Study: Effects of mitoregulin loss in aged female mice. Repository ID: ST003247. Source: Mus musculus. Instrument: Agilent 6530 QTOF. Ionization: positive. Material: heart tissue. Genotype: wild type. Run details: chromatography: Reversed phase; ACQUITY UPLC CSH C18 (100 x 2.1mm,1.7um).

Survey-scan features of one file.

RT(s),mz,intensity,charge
496,1582.125,5.6e3,1
496,1469.014,2.6e3,1
496,1465.018,2.6e3,1
496,1600.157,1.9e3,-
496,1558.124,1.9e3,1
497,1460.988,5.1e3,1
497,1574.096,3.6e3,-
497,877.678,3.2e3,1
498,1350.893,4.1e3,-
498,850.631,2.0e4,1
498,1301.940,4.1e3,1
498,963.580,2.5e3,1
499,531.902,5.6e3,2
499,848.509,4.8e3,1
499,716.515,4.0e3,2
499,723.535,3.9e3,-
500,762.568,1.8e4,1
500,550.629,7.7e3,1
500,1062.791,4.2e3,1
501,701.411,2.2e4,1
501,846.612,4.1e3,1
501,698.593,2.8e3,1
501,694.498,2.5e3,1
501,639.498,2.5e3,1
501,829.562,2.3e3,-
501,999.635,3.0e3,1
503,856.584,9.5e3,1
503,676.529,3.5e3,1
503,1325.936,3.1e3,1
503,1572.134,2.6e3,1
504,832.586,8.2e3,-
504,830.656,4.8e3,-
505,881.676,2.5e3,1
505,1612.135,1.7e3,-
506,1588.133,4.8e3,1
506,844.621,3.3e3,1
506,895.688,2.5e3,1
506,289.295,2.0e3,-
506,390.312,2.0e3,2
506,679.470,9.6e3,-
